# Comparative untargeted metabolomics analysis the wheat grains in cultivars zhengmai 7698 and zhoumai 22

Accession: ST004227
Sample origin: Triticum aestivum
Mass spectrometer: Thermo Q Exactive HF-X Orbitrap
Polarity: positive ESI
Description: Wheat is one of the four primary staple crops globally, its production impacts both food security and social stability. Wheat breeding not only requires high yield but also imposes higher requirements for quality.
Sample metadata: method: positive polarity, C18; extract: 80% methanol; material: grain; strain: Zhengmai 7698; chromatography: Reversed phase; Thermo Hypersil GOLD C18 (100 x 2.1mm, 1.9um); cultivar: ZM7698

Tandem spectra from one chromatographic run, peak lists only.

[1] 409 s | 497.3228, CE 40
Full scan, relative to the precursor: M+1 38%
{"productMz": [57.0440, 64.9783, 72.8795, 90.9768, 184.0742, 215.1206, 215.1472, 244.0768, 292.9317, 300.9784, 437.1966, 454.0334, 489.8720, 497.3300], "rel_int": [18, 33, 19, 25, 37, 162, 80, 19, 21, 41, 39, 22, 19, 999]}

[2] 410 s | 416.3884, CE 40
{"productMz": [91.0547, 119.0855, 120.0890, 416.3889], "rel_int": [43, 999, 613, 116]}

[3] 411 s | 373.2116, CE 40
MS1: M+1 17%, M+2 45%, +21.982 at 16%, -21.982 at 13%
{"productMz": [73.0475, 90.9770, 91.0577, 287.0074, 300.9461, 300.9859, 337.2350, 338.2396, 341.2087, 356.2948, 357.0682, 359.0293], "rel_int": [58, 34, 40, 22, 41, 32, 999, 92, 35, 26, 37, 44]}

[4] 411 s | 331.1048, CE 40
{"productMz": [64.9781, 84.9599, 124.9376, 194.9362, 262.9231, 300.9586, 331.1048], "rel_int": [41, 18, 591, 21, 24, 18, 999]}

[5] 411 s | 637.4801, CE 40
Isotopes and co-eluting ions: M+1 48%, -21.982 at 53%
{"productMz": [55.8913, 64.9781, 81.0706, 269.2192, 272.7057, 300.9468, 300.9804, 364.3479, 637.4819], "rel_int": [17, 19, 27, 18, 21, 33, 45, 22, 999]}

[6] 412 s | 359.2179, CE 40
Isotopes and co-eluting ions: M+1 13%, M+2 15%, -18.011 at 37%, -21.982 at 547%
{"productMz": [55.0548, 56.9654, 64.9782, 69.0700, 73.0475, 90.9765, 91.0548, 95.0860, 117.0700, 119.0859, 148.9942, 300.9649, 313.1500, 313.2047, 327.0453, 327.1870, 341.1463, 341.2065, 342.2824, 344.9748, 345.1952, 359.2176], "rel_int": [5, 6, 7, 6, 7, 6, 6, 6, 5, 5, 7, 12, 6, 19, 9, 6, 8, 8, 12, 7, 8, 999]}

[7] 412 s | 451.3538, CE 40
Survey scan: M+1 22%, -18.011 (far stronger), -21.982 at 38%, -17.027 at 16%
{"productMz": [64.9495, 64.9781, 90.9771, 136.8472, 214.0853, 214.1241, 214.1620, 300.9771, 433.3457, 451.3540], "rel_int": [67, 102, 89, 89, 139, 534, 229, 150, 668, 999]}

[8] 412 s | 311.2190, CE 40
{"productMz": [56.9657, 57.0707, 69.0705, 81.0702, 84.9603, 102.9709, 121.0288, 142.9391, 149.0598, 215.0581, 215.0827, 223.0278, 237.1127, 241.0386, 259.0489, 279.0531, 279.1749, 279.2117, 297.0649, 298.0682, 300.9730, 311.2162], "rel_int": [64, 22, 31, 21, 999, 70, 58, 26, 96, 29, 127, 32, 23, 200, 57, 53, 66, 95, 525, 50, 26, 986]}

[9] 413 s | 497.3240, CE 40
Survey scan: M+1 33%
{"productMz": [54.9555, 64.9781, 89.9803, 104.1072, 154.0826, 156.9543, 184.0734, 300.9554, 316.2890, 335.3293, 497.3296], "rel_int": [16, 34, 18, 24, 19, 25, 35, 55, 17, 20, 999]}

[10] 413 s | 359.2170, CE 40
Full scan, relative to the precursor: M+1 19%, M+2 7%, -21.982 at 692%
{"productMz": [300.9397, 300.9830, 313.2044, 359.2164], "rel_int": [6, 8, 5, 999]}

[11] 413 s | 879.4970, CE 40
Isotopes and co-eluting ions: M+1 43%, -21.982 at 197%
{"productMz": [124.9376, 142.9481, 268.9795, 283.0197, 286.9904, 287.9938, 300.9605, 305.0011, 437.2029, 461.2061, 879.4966], "rel_int": [76, 26, 58, 50, 999, 21, 26, 49, 27, 54, 402]}

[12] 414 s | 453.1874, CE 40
{"productMz": [107.0852, 300.9550], "rel_int": [444, 999]}

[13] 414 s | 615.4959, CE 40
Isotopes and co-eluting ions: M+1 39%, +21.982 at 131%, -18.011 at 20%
{"productMz": [55.0550, 81.0703, 109.1012, 135.1171, 184.9646, 217.2695, 225.9435, 229.8980, 300.9783, 303.2744, 464.4297, 615.4946], "rel_int": [43, 51, 37, 46, 30, 29, 37, 31, 85, 33, 32, 999]}

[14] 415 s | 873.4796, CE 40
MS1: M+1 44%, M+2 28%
{"productMz": [69.0705, 102.0928, 136.9309, 154.9415, 172.9523, 217.0380, 280.9745, 288.1184, 298.9841, 300.9754, 313.2726, 316.9940, 319.1960, 337.2042, 394.4708, 473.2001, 796.7749, 829.4614, 873.4819], "rel_int": [85, 93, 792, 848, 534, 618, 140, 111, 310, 177, 113, 390, 329, 351, 85, 129, 93, 93, 999]}

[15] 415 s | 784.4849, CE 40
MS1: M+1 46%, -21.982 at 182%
{"productMz": [86.0970, 124.9377, 124.9999, 142.9482, 146.9818, 176.9922, 184.0736, 198.9741, 300.9800, 430.2063, 448.2211, 461.2039, 462.2052, 601.5029, 725.4952, 784.4777], "rel_int": [155, 439, 98, 93, 95, 29, 584, 32, 22, 44, 22, 999, 53, 31, 39, 556]}

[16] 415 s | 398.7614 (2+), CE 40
{"productMz": [56.9656, 57.0704, 64.9781, 71.0734, 86.0969, 125.0000, 163.0157, 184.0734, 194.9355, 214.3975, 214.4237, 262.9228, 313.2052, 319.1944, 320.1967, 321.2095, 337.2048, 338.2077, 339.2206, 366.2688, 478.3289, 479.3336], "rel_int": [183, 73, 161, 75, 469, 182, 199, 94, 93, 136, 167, 163, 125, 930, 122, 141, 681, 103, 276, 67, 999, 183]}

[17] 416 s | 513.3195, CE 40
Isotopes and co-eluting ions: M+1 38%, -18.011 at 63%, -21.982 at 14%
{"productMz": [57.0368, 64.9784, 90.9772, 116.9498, 180.8444, 186.1095, 250.9476, 282.9796, 300.9162, 300.9783, 315.0998, 345.0911, 385.8406, 485.8151, 495.3122], "rel_int": [713, 707, 593, 587, 669, 485, 522, 574, 581, 818, 610, 539, 561, 973, 999]}

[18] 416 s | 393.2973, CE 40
{"productMz": [64.9779, 67.0547, 80.9483, 90.9770, 300.9467, 324.8930, 361.2349, 377.7632, 378.2614, 393.2961], "rel_int": [85, 39, 33, 37, 90, 64, 79, 140, 38, 999]}

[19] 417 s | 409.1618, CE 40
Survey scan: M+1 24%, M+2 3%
{"productMz": [72.0815, 80.9484, 86.0967, 90.9770, 220.1555, 289.1047, 300.9603, 317.1800, 377.2315, 409.1618], "rel_int": [5, 6, 6, 13, 5, 5, 7, 11, 10, 999]}

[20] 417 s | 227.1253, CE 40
{"productMz": [90.9770, 158.9642], "rel_int": [999, 188]}

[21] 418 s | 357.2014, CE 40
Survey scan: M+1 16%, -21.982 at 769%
{"productMz": [62.9823, 65.0826, 73.0473, 90.9771, 91.0579, 121.9970, 151.1649, 155.8562, 193.9524, 220.9346, 220.9572, 229.0800, 247.0915, 260.7466, 270.9775, 287.0086, 288.9220, 289.9243, 300.9612, 339.1914, 357.2009], "rel_int": [16, 7, 22, 256, 37, 6, 7, 7, 8, 174, 12, 9, 17, 7, 7, 19, 174, 8, 29, 48, 999]}

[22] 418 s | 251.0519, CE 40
{"productMz": [217.1482, 217.1896], "rel_int": [999, 889]}

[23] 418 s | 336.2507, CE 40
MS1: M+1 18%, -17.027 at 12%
{"productMz": [55.0549, 67.0549, 69.0706, 81.0704, 90.9771, 95.0860, 208.1310, 217.8692, 217.8955, 218.8697, 246.0898, 300.9679, 308.8997, 336.2546], "rel_int": [6, 9, 7, 10, 6, 9, 6, 10, 11, 5, 15, 7, 6, 999]}

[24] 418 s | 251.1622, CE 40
{"productMz": [215.5421], "rel_int": [999]}

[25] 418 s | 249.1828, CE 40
{"productMz": [58.0658, 67.0547, 79.0550, 81.0704, 84.0814, 84.9603, 86.0970, 93.0699, 95.0861, 98.0968, 107.0858, 121.1015, 123.0811, 133.1008, 135.1171, 136.1126, 174.9015, 192.9109, 193.0061, 202.8953, 220.9068, 238.9161], "rel_int": [602, 523, 343, 761, 422, 999, 495, 507, 676, 532, 553, 395, 466, 456, 400, 374, 373, 482, 446, 651, 811, 368]}

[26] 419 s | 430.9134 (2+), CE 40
{"productMz": [69.0704, 81.0702, 83.0859, 90.9771, 95.0858, 98.9844, 110.0964, 133.1016, 158.9640, 187.1483, 214.3059, 214.3393, 221.6188, 224.2374, 225.2421, 226.9254, 226.9516, 250.2538, 262.2168, 300.9666, 399.2502, 408.7124], "rel_int": [47, 36, 36, 904, 43, 47, 37, 39, 398, 105, 115, 33, 38, 136, 35, 37, 999, 33, 200, 36, 57, 51]}

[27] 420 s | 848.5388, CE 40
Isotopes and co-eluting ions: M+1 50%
{"productMz": [86.0969, 146.9819, 256.8391, 300.9667, 382.1703, 453.2798, 467.9899, 721.4791, 780.5505], "rel_int": [311, 560, 167, 603, 182, 191, 181, 449, 999]}

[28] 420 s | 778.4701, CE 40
{"productMz": [71.0736, 86.0969, 118.9209, 124.9998, 136.9309, 146.9815, 154.9415, 172.9521, 184.0734, 192.9579, 210.9673, 228.9787, 300.9379, 300.9855, 319.1949, 337.2048, 442.2040, 455.1875, 473.1976, 595.4653, 719.4615, 778.4735], "rel_int": [57, 335, 40, 185, 327, 265, 328, 148, 999, 64, 203, 114, 48, 53, 80, 83, 40, 186, 340, 134, 85, 193]}

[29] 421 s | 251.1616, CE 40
{"productMz": [214.1252, 214.1518, 251.1578], "rel_int": [872, 864, 999]}

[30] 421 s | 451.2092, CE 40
{"productMz": [64.9779, 89.9232, 95.0855, 96.0749, 119.0846, 132.0011, 194.8568, 215.1667, 215.1923, 300.9646, 412.2111, 417.1304, 433.3465, 443.9988, 451.2091], "rel_int": [17, 8, 8, 9, 8, 8, 9, 26, 82, 25, 10, 10, 68, 9, 999]}

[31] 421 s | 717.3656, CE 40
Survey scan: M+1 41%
{"productMz": [124.9378, 131.1129, 300.9484, 300.9895, 388.2856, 429.4951, 461.2012, 483.5736, 555.3142, 581.2465, 619.4634], "rel_int": [140, 115, 344, 116, 118, 130, 223, 129, 999, 131, 150]}

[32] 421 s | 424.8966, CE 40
{"productMz": [55.0550, 67.0549, 69.0706, 81.0705, 83.0861, 90.9771, 93.0702, 95.0862, 105.0699, 131.0856, 134.0961, 165.0910, 216.8583, 216.8840, 220.9345, 258.1865, 270.1853, 288.9219, 300.9428, 300.9802, 357.2011, 401.2254], "rel_int": [25, 30, 33, 44, 31, 999, 34, 43, 33, 29, 23, 27, 103, 52, 547, 38, 39, 798, 34, 43, 258, 29]}

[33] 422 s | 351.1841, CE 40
{"productMz": [56.9655, 90.9771, 110.9754, 127.0068, 128.9860, 145.0170, 191.1040, 195.0993, 216.1180, 216.1453, 218.8692, 220.9351, 263.1283, 264.1326, 281.1421, 282.1465, 282.9048, 300.9150, 319.1929, 333.1723, 337.2050, 351.1820], "rel_int": [228, 383, 47, 70, 45, 61, 305, 91, 94, 82, 43, 52, 755, 56, 634, 47, 209, 43, 252, 167, 202, 999]}

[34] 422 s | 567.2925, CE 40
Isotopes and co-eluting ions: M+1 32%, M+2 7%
{"productMz": [63.0298, 63.0340, 90.9772, 158.9643, 163.1119, 217.9976, 218.0233, 226.9517, 300.9711, 362.9265, 567.2920], "rel_int": [26, 22, 37, 15, 19, 8, 10, 38, 6, 8, 999]}

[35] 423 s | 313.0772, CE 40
{"productMz": [57.0706, 71.0861, 73.0475, 91.0579, 95.0859, 225.0434, 247.0487, 265.0192, 266.9992, 268.0004, 281.0511, 283.0304, 284.0312, 297.0458, 299.0616, 300.0621, 300.9482], "rel_int": [47, 32, 88, 45, 25, 24, 23, 49, 175, 21, 110, 241, 28, 61, 999, 139, 23]}

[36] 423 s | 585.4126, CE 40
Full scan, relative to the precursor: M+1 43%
{"productMz": [64.9779, 65.0433, 65.0468, 78.0214, 184.0732, 213.0521, 213.2454, 300.9648, 548.4132, 585.4075], "rel_int": [30, 41, 34, 25, 29, 35, 36, 86, 25, 999]}

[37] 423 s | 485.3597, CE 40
{"productMz": [53.8996, 53.9021, 53.9270, 53.9300, 64.9780, 90.9769, 105.0700, 215.9039, 300.9380, 300.9721, 398.1902, 417.1544, 451.6830], "rel_int": [116, 104, 222, 224, 113, 188, 107, 999, 115, 242, 95, 99, 122]}

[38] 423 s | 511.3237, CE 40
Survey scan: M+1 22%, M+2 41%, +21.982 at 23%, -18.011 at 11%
{"productMz": [64.9783, 91.1060, 185.0435, 300.9829, 320.3438, 352.7619, 449.3254, 493.3032, 511.3255], "rel_int": [20, 13, 43, 20, 9, 10, 21, 12, 999]}

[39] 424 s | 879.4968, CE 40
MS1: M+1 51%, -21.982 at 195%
{"productMz": [124.9377, 142.9480, 215.1021, 268.9796, 283.0189, 286.9902, 305.0019, 437.2022, 461.2047, 879.4964], "rel_int": [64, 29, 83, 51, 45, 999, 45, 22, 46, 381]}

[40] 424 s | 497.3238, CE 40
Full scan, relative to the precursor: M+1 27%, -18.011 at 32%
{"productMz": [60.9997, 64.9782, 86.0969, 90.9773, 93.9228, 104.1071, 156.9543, 292.9265, 300.9831, 326.1998, 479.3157, 497.3286], "rel_int": [15, 38, 21, 24, 17, 21, 27, 35, 32, 19, 28, 999]}

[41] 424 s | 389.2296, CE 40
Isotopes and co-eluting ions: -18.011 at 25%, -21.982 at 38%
{"productMz": [55.0546, 62.9822, 64.9776, 67.0547, 81.0705, 95.0860, 105.0699, 106.0731, 136.9302, 147.0808, 214.7710, 214.8075, 300.9599, 357.0666, 357.1985, 389.2274], "rel_int": [17, 18, 22, 26, 23, 18, 41, 25, 27, 19, 30, 17, 32, 28, 46, 999]}

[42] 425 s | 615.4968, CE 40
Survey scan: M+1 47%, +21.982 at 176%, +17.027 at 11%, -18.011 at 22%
{"productMz": [79.0552, 81.0703, 93.0707, 95.0858, 119.0858, 300.9731, 461.1642, 615.4946], "rel_int": [24, 38, 30, 52, 28, 41, 34, 999]}

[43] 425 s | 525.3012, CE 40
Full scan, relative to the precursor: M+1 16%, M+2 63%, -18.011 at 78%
{"productMz": [64.9780, 91.0287, 157.0691, 167.0154, 177.0544, 203.0528, 262.9239, 279.2743, 299.1089, 300.9755, 341.0305, 463.3043, 525.3011], "rel_int": [29, 15, 13, 18, 35, 40, 21, 14, 24, 30, 15, 24, 999]}

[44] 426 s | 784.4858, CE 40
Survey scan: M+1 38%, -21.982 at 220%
{"productMz": [60.0812, 86.0970, 95.0857, 124.9376, 124.9998, 142.9481, 146.9818, 184.0734, 198.9738, 300.9680, 346.2697, 430.2060, 448.2166, 461.2036, 462.2013, 601.5034, 725.5020, 784.4766], "rel_int": [27, 183, 21, 428, 126, 98, 100, 667, 34, 42, 23, 46, 30, 999, 44, 31, 55, 584]}

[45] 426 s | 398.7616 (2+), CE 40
{"productMz": [56.9656, 64.9780, 71.0735, 86.0969, 125.0000, 163.0155, 194.9357, 214.2132, 223.0128, 224.9923, 262.9233, 313.2040, 319.1942, 320.1984, 321.2108, 337.2048, 338.2090, 339.2203, 353.0401, 371.0502, 478.3293, 479.3325], "rel_int": [194, 126, 83, 513, 185, 220, 87, 225, 133, 113, 140, 109, 884, 188, 168, 629, 115, 338, 239, 340, 999, 169]}

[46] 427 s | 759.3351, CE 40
{"productMz": [60.0815, 86.0969, 98.9846, 124.9999, 177.0544, 184.0733, 185.0770, 759.3310], "rel_int": [38, 200, 21, 182, 33, 999, 84, 53]}

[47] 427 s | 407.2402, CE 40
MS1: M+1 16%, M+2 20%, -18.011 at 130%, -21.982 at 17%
{"productMz": [57.0702, 71.0727, 81.0700, 86.0963, 95.0856, 105.0697, 135.0021, 136.0198, 149.8976, 159.1142, 184.0732, 230.7875, 243.1224, 300.9741, 341.2480, 343.2202, 375.2513, 407.2350], "rel_int": [30, 32, 44, 87, 53, 32, 37, 39, 24, 33, 26, 24, 30, 50, 35, 36, 62, 999]}

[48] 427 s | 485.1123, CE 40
{"productMz": [53.8997, 53.9022, 53.9270, 53.9299, 63.0109, 64.9780, 73.0509, 90.9775, 145.9578, 214.8823, 215.9286, 215.9549, 258.1458, 300.9425, 300.9781, 417.1546, 447.0944, 485.1127], "rel_int": [33, 25, 53, 42, 29, 40, 22, 28, 24, 27, 64, 215, 26, 47, 59, 57, 28, 999]}

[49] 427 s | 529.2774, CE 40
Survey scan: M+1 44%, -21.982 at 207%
{"productMz": [58.9967, 64.9780, 84.9602, 101.8956, 154.1328, 165.1972, 171.8174, 256.9055, 300.9511, 324.8931, 392.8813, 529.2799], "rel_int": [30, 113, 34, 28, 33, 30, 30, 43, 177, 47, 80, 999]}

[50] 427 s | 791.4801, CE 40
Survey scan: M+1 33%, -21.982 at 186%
{"productMz": [81.0703, 108.0417, 124.9376, 184.0740, 198.9749, 300.9596, 301.0157, 437.2044, 438.2027, 461.2037, 506.8358, 535.2909, 541.8761, 560.0286], "rel_int": [47, 48, 272, 50, 182, 204, 56, 932, 54, 999, 48, 54, 46, 52]}

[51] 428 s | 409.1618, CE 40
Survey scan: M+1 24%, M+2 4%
{"productMz": [80.9483, 86.0967, 90.9770, 289.1052, 300.9518, 300.9933, 317.1789, 377.2301, 409.1618], "rel_int": [7, 10, 12, 6, 14, 6, 18, 9, 999]}

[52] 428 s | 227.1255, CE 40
{"productMz": [90.9770, 158.9641, 216.2528], "rel_int": [999, 175, 22]}

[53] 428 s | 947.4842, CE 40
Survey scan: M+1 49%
{"productMz": [286.9913, 300.9634, 325.2080, 543.0259, 694.5648, 879.4955], "rel_int": [999, 395, 81, 91, 88, 892]}

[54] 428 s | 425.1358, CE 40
{"productMz": [56.9656, 81.0704, 83.0858, 90.9771, 95.0860, 121.1009, 165.0914, 220.9346, 288.8848, 288.9219, 300.9704, 319.1945, 337.2073, 357.2007, 379.2178], "rel_int": [36, 36, 25, 999, 36, 33, 27, 616, 36, 893, 126, 30, 21, 230, 43]}

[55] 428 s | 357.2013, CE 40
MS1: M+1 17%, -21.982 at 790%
{"productMz": [62.9824, 64.9779, 73.0474, 75.0441, 90.9771, 91.0578, 93.0541, 165.0193, 216.1712, 216.1975, 217.0813, 220.9348, 243.0971, 257.1134, 287.0066, 288.8859, 288.9220, 289.9265, 300.9620, 325.1735, 339.1904, 357.2010], "rel_int": [15, 10, 31, 8, 254, 33, 8, 8, 15, 43, 31, 139, 21, 29, 18, 7, 150, 9, 16, 9, 22, 999]}

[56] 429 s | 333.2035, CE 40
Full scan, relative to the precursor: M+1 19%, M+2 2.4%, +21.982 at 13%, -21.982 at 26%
{"productMz": [56.9655, 135.0033, 217.8828, 300.9596, 301.0750, 301.1405, 315.1913, 333.2034], "rel_int": [6, 25, 25, 6, 8, 7, 8, 999]}

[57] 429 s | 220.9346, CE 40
{"productMz": [58.0658, 74.0605, 90.9770, 96.0811, 138.0909, 146.0602, 148.0756, 160.0756], "rel_int": [945, 38, 999, 23, 37, 26, 47, 57]}

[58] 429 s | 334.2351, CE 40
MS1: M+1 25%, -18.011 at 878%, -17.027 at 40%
{"productMz": [67.0549, 79.0547, 81.0191, 81.0702, 84.9605, 90.9769, 94.0270, 95.0858, 164.1047, 183.1066, 194.1146, 195.0997, 208.1295, 235.1289, 266.7083, 267.0981, 300.9772, 316.2278, 317.2087, 321.2283], "rel_int": [373, 252, 643, 362, 348, 999, 309, 260, 253, 291, 293, 501, 353, 305, 271, 359, 853, 459, 638, 352]}

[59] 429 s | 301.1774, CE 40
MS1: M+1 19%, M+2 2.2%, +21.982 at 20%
{"productMz": [70.0656, 88.0760, 284.2933, 301.1769], "rel_int": [8, 11, 7, 999]}

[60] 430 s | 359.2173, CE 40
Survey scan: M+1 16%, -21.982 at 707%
{"productMz": [56.9654, 90.9771, 229.1170, 313.2044, 327.1839, 341.2060, 344.9778, 345.1965, 359.2164], "rel_int": [5, 5, 27, 9, 5, 8, 6, 7, 999]}

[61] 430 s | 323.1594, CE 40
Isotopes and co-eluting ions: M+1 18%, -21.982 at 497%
{"productMz": [81.0704, 109.0652, 163.1124, 291.1934, 292.2218, 300.9758, 305.1942, 305.2507, 323.1591], "rel_int": [7, 6, 14, 18, 6, 11, 11, 5, 999]}

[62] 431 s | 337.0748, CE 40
{"productMz": [215.7758, 215.8007, 300.9583, 337.0753], "rel_int": [83, 22, 25, 999]}

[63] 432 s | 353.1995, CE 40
{"productMz": [56.9655, 67.0549, 71.9525, 80.9484, 90.9770, 95.0860, 187.0651, 194.1163, 205.0761, 215.1183, 223.1013, 241.1112, 242.1159, 255.1288, 259.1216, 261.2221, 300.9536, 321.2097, 335.1912, 339.1461, 339.2209, 353.1969], "rel_int": [325, 46, 48, 57, 66, 45, 64, 53, 55, 214, 141, 999, 51, 63, 434, 49, 49, 162, 86, 51, 238, 877]}
